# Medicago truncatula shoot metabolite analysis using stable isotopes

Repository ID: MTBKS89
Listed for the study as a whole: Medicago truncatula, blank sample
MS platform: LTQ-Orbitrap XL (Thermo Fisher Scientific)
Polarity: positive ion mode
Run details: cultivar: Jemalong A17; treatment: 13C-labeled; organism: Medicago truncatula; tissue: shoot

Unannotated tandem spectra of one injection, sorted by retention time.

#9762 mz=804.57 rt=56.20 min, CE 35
strong (>30%): 519.41 520.40 525.40
medium (5-30%): 526.44 745.39
weak (<5%): 621.58

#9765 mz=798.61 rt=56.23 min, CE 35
strong (>30%): 619.30
medium (5-30%): 335.39 341.33 601.56
weak (<5%): 261.25 763.52 781.03

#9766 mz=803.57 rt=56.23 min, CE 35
strong (>30%): 519.41 525.47

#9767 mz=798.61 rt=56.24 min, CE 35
strong (>30%): 331.31 617.55 620.28 651.48 669.43 739.79 741.75 781.56
medium (5-30%): 251.59 491.48 504.62 505.56 557.27 561.39 613.55 627.70 630.53 656.70 658.33 699.47 724.01 782.53

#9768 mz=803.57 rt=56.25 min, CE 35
strong (>30%): 519.39 520.41 525.49
medium (5-30%): 526.56 745.43

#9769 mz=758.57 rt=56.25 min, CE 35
strong (>30%): 281.18 341.07 428.94 503.08 600.52
medium (5-30%): 221.16 249.03 265.11 299.01 325.05 355.24 415.13 599.82 601.59 669.52 676.49 694.27 695.35 699.73 739.70 740.64
weak (<5%): 485.22

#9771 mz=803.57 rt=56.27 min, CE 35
strong (>30%): 519.38 525.46
medium (5-30%): 520.39 526.49 640.46 745.39
weak (<5%): 641.53 739.63 785.51

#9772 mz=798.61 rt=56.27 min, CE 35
strong (>30%): 367.57 437.27 520.61 527.66 600.62 601.57 619.40 675.75 735.12 738.53 739.49 751.49 779.70 780.59 781.30
medium (5-30%): 532.29 613.73 650.59 687.29 699.42 753.73 764.71

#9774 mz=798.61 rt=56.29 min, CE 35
strong (>30%): 781.55
medium (5-30%): 333.38 341.30 351.38 399.60 481.50 519.37 520.27 533.32 534.52 577.34 601.73 624.57 627.79 647.58 683.76 686.91 714.28 720.09 739.77 747.37 755.55

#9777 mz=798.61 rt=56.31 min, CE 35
strong (>30%): 619.29
medium (5-30%): 335.33 341.38 601.50 763.32
weak (<5%): 261.32 519.16 779.57 780.88

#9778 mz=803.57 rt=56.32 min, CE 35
strong (>30%): 519.38 525.46

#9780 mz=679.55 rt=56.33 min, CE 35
strong (>30%): 615.66 633.51 661.59
medium (5-30%): 325.41 327.09 353.28 419.47 423.45 442.28 445.75 505.43 533.37 535.53 561.57 577.87 591.31 605.36 616.69 623.43 634.61 636.46 662.46

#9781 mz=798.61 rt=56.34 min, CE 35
strong (>30%): 521.44 643.76 721.42 741.64 753.81 781.68
medium (5-30%): 320.38 373.32 413.73 431.30 437.67 509.32 613.22 627.57 676.48 735.38 736.09 739.68 740.60 755.88 763.54 782.83

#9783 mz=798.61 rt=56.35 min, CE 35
strong (>30%): 619.34
medium (5-30%): 261.24 335.27 341.30 601.60 763.50
weak (<5%): 519.35 716.80 733.41 778.79 779.61 780.74 781.52

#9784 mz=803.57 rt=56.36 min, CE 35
strong (>30%): 519.39 525.46
weak (<5%): 520.48 526.58 785.47

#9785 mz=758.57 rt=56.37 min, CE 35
strong (>30%): 281.21 502.98
medium (5-30%): 249.08 265.14 267.03 298.60 341.13 355.21 415.17 429.01 599.77 600.52 601.67 669.79 673.43 676.78 694.29 695.32 697.47 712.28 739.54 740.47

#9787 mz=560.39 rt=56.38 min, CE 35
strong (>30%): 515.36
weak (<5%): 459.17

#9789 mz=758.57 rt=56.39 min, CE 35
strong (>30%): 281.15 503.20 599.45 600.48 693.47
medium (5-30%): 249.13 282.13 298.71 341.01 355.25 414.89 429.08 475.32 476.43 601.54 694.48 695.53 711.39 712.69 739.50 740.55 741.40

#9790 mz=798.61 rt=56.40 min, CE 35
strong (>30%): 520.40 639.10 713.60 754.72 762.71 780.49 781.58
medium (5-30%): 311.59 335.20 349.26 380.23 456.56 459.59 466.56 515.41 519.47 553.57 599.50 607.29 619.48 626.45 707.71

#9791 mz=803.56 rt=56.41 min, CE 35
strong (>30%): 519.41 525.48
weak (<5%): 520.52 785.56

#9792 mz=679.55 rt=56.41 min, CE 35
strong (>30%): 623.30 633.46 634.57 661.45
medium (5-30%): 309.38 325.74 351.44 359.35 389.32 408.66 423.45 437.89 447.53 469.49 505.63 549.37 603.35 616.51 619.44 621.17 643.78 662.40

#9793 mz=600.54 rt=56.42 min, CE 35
strong (>30%): 358.38 359.35 360.29 456.52 503.34 504.37 505.38 583.83 584.64
medium (5-30%): 185.51 210.10 211.40 224.23 237.27 252.11 255.11 281.41 357.51 419.57 457.54 483.53 515.33

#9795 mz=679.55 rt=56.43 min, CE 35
strong (>30%): 309.52 617.46 632.86 633.62 634.71 643.38 659.44 660.79 661.53 662.40
medium (5-30%): 347.29 423.36 492.54 597.56 605.03 615.77 621.58 623.14 631.72 644.62 663.42 677.65

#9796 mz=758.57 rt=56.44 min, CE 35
strong (>30%): 281.19 429.02 502.83 600.57
medium (5-30%): 249.24 265.26 298.74 325.11 327.30 341.14 358.18 415.11 599.51 601.47 676.63 694.40 695.35 699.86 739.78 740.79 741.59
weak (<5%): 572.69

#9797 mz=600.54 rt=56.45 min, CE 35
strong (>30%): 357.43 358.41 359.62 455.73 503.45 504.40 505.43 584.69
medium (5-30%): 187.19 199.30 222.43 225.35 236.30 237.23 356.42 360.41 361.37 457.58 502.57 543.51 557.39 583.53

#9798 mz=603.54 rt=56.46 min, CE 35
strong (>30%): 358.30 359.47 504.48 505.39 506.45 585.63
medium (5-30%): 210.34 211.26 357.42 360.54 439.58 455.26 456.55 457.61 458.47 483.45 503.05 503.84 515.59 543.67 545.63 557.70

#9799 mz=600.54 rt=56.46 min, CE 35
strong (>30%): 357.44 358.47 359.34 502.46 503.44 504.48 582.83 583.69
medium (5-30%): 209.29 225.36 237.28 263.52 295.28 356.36 383.50 454.54 455.59 456.63 469.39 471.60 501.67 505.49

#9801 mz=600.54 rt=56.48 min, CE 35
strong (>30%): 357.38 358.41 359.40 502.43 503.41 504.45 505.46 583.53 584.56
medium (5-30%): 208.37 209.31 220.97 355.41 356.46 360.38 453.25 454.61 455.47 456.52 457.54 501.36 582.45

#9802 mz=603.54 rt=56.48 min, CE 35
strong (>30%): 358.39 359.35 504.44 505.45 585.52
medium (5-30%): 200.16 209.27 223.17 295.49 357.31 360.29 361.37 457.40 458.49 483.51 487.42 503.52 506.33 543.60 545.55 557.66 584.71

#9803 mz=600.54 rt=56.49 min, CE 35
strong (>30%): 356.43 357.37 358.34 359.36 502.41 503.45 504.41 583.56
medium (5-30%): 185.22 210.43 240.43 251.33 252.34 267.37 293.45 355.60 369.49 454.51 455.51 456.53 505.50 582.60

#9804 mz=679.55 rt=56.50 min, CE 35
strong (>30%): 505.55 567.26 615.51 616.47 633.46 661.51
medium (5-30%): 304.68 347.41 399.21 408.41 419.49 423.36 440.49 449.27 549.70 581.62 598.39 623.20 634.57 643.89 660.76 662.41

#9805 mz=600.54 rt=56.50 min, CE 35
strong (>30%): 356.49 357.39 358.33 455.48 501.33 502.32 503.36 504.52 582.57
medium (5-30%): 195.17 208.17 253.35 263.34 340.52 355.57 359.39 437.53 453.51 454.44 555.37 564.79 581.73

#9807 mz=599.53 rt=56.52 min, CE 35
strong (>30%): 357.39 358.36 501.54 502.49 503.44 504.43 582.58 583.53
medium (5-30%): 198.31 209.29 253.27 356.39 359.33 360.41 452.55 453.52 454.60 455.47 456.39 505.38 581.81 584.56

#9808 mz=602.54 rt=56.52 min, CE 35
strong (>30%): 357.30 358.30 359.38 503.46 504.44 505.53 584.55
medium (5-30%): 183.29 209.36 211.28 223.37 224.29 238.34 280.31 360.34 440.52 455.47 456.57 457.50 502.65 566.63 583.57

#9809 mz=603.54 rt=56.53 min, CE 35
strong (>30%): 358.46 359.43 360.44 504.46 505.42 506.39 585.59
medium (5-30%): 209.36 210.18 211.22 226.31 252.22 253.32 340.32 357.40 361.36 455.45 456.57 457.61 503.55 567.62 584.80

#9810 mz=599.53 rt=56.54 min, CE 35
strong (>30%): 356.54 357.40 358.39 359.43 501.46 502.44 503.42 582.44
medium (5-30%): 194.25 196.31 221.23 235.39 263.21 293.17 319.40 355.55 381.34 452.47 454.57 455.39 504.44 564.46

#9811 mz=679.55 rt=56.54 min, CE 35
strong (>30%): 633.56 661.52
medium (5-30%): 349.34 409.37 410.28 441.74 447.23 505.47 533.41 549.57 575.55 579.11 581.65 587.52 601.45 616.01 618.46 619.59 623.46 634.48 643.41 660.52

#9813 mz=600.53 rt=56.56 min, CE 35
strong (>30%): 356.40 357.47 358.53 359.46 502.38 503.44 504.46 505.42 583.51 584.60
medium (5-30%): 181.22 223.27 238.40 251.45 360.51 454.63 455.71 456.53 457.42 506.41 582.57 585.59

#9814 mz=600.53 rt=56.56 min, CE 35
strong (>30%): 356.31 357.32 358.38 502.35 503.46 504.45 583.66
medium (5-30%): 199.25 209.29 211.20 222.33 253.37 263.31 307.02 339.41 359.36 454.82 455.67 456.52 505.34 527.48 582.74

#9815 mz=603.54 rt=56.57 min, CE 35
strong (>30%): 358.38 359.41 360.40 504.53 505.46 506.40 585.62
medium (5-30%): 198.25 223.26 239.35 343.55 357.36 361.31 455.37 456.46 457.47 458.55 483.52 503.75 543.56 557.66 584.96

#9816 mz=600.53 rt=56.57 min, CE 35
strong (>30%): 356.59 357.41 501.39 502.37 503.42 582.61
medium (5-30%): 186.28 195.30 196.32 222.22 234.31 293.25 342.42 350.44 355.69 358.40 359.40 453.59 455.59 500.33 504.47 581.60

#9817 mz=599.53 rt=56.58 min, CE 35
strong (>30%): 356.39 357.46 500.44 501.61 502.51 525.31 581.08 581.70
medium (5-30%): 222.41 252.28 263.22 276.36 279.22 293.29 319.48 355.41 358.38 453.61 454.52 455.65 503.52 507.05

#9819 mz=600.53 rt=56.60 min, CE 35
strong (>30%): 357.41 358.39 359.34 502.48 503.46 504.47 505.41 583.60 584.65
medium (5-30%): 196.18 199.27 209.22 237.34 295.40 356.44 360.31 454.49 455.47 456.50 501.61 582.55 585.61

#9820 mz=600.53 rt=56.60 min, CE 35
strong (>30%): 357.41 358.36 359.46 455.41 502.36 503.41 504.46 582.98 583.62
medium (5-30%): 195.19 210.34 223.18 225.18 237.36 311.47 328.32 356.38 381.38 453.52 454.46 456.60 505.22

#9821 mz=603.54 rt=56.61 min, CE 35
strong (>30%): 358.42 359.45 360.43 504.42 505.43 506.40 585.57
medium (5-30%): 210.35 223.22 268.39 269.41 283.26 357.43 361.55 370.42 383.57 439.62 456.46 457.54 503.30 543.71 584.58

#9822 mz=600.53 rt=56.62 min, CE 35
strong (>30%): 355.38 356.43 357.39 358.44 501.35 502.42 503.52 582.67
medium (5-30%): 212.34 236.30 281.48 294.32 359.44 383.43 453.52 454.65 455.58 504.45 536.80 555.05 564.69 581.69

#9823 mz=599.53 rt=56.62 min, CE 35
strong (>30%): 355.51 356.37 357.32 500.44 501.48 502.39 581.70
medium (5-30%): 210.22 221.33 279.42 291.38 293.38 354.68 358.43 377.68 379.54 453.52 503.40 525.16 555.58 563.55 580.90

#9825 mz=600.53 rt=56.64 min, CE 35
strong (>30%): 357.38 358.42 359.38 502.42 503.47 504.47 505.44 583.54 584.55
medium (5-30%): 211.27 222.29 238.28 355.45 356.45 360.35 454.47 455.53 456.47 457.54 501.68 506.39 582.74

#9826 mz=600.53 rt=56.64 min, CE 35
strong (>30%): 357.40 358.36 454.52 502.53 503.41 504.34 583.53
medium (5-30%): 210.29 239.31 263.31 281.28 355.43 356.44 359.44 360.47 453.41 455.54 456.45 501.57 505.48 565.66 582.55

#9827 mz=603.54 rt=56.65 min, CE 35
strong (>30%): 358.35 359.34 360.37 456.58 504.45 505.42 506.38 584.85 585.63
medium (5-30%): 185.36 198.34 210.35 238.31 251.36 296.34 357.32 368.75 455.56 457.53 473.53 486.44 503.30

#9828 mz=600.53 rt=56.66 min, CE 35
strong (>30%): 356.39 357.37 358.41 454.54 455.54 501.38 502.41 503.42 504.48 582.57
medium (5-30%): 211.28 213.28 222.23 239.19 251.32 279.28 337.41 355.41 359.44 366.52 453.58 581.75

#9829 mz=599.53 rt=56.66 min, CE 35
strong (>30%): 355.65 356.44 500.40 501.43 502.43 581.61
medium (5-30%): 209.31 221.27 222.50 238.35 293.49 319.42 337.31 353.77 354.50 357.41 358.42 359.24 454.57 503.46 525.45 563.58

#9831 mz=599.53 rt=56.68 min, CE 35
strong (>30%): 357.38 358.36 359.32 501.40 502.41 503.41 504.49 582.58 583.55
medium (5-30%): 222.24 237.26 355.39 356.41 437.55 453.53 454.51 455.45 456.43 500.54 505.49 581.72 584.63

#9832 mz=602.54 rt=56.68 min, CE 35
strong (>30%): 357.43 358.34 359.39 360.35 503.47 504.43 505.43 584.63
medium (5-30%): 209.33 211.31 224.27 225.33 282.39 342.46 438.59 440.38 454.46 455.55 456.54 457.44 502.77 583.76

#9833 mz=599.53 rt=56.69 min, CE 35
strong (>30%): 356.41 357.33 358.31 501.52 502.39 503.35 504.49 582.61
medium (5-30%): 182.20 196.25 197.25 199.22 221.41 293.26 355.60 359.50 396.70 436.60 438.40 453.53 454.54 581.51

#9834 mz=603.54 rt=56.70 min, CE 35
strong (>30%): 357.62 358.42 359.36 360.41 457.31 503.85 504.57 505.50 506.39 585.62
medium (5-30%): 197.23 222.23 224.26 238.38 240.20 314.96 368.58 455.80 456.54 458.39 545.58 584.95

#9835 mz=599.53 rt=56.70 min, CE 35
strong (>30%): 351.47 355.49 356.35 357.39 358.31 500.62 501.55 502.42 503.47 581.05 581.66
medium (5-30%): 197.23 235.22 249.26 263.28 269.31 294.71 338.63 354.48 453.41 454.53 554.39

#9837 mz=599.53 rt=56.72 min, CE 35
strong (>30%): 356.44 357.55 358.42 501.56 502.42 503.40 504.44 582.56 583.56
medium (5-30%): 211.28 239.31 293.38 355.47 359.40 453.45 454.46 455.50 456.51 500.57 505.45 581.59 584.54

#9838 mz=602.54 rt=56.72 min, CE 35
strong (>30%): 358.32 359.34 503.44 504.41 505.36 584.57
medium (5-30%): 197.21 209.48 223.28 239.24 356.48 357.35 360.33 455.54 456.71 457.68 458.48 471.66 502.41 542.66 566.31 583.75

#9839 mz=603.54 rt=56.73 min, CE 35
strong (>30%): 358.33 359.39 360.45 504.37 505.39 506.43 584.72 585.56
medium (5-30%): 197.25 199.07 223.23 357.36 455.31 456.45 457.51 458.52 473.42 483.42 487.55 503.29 543.57 557.60
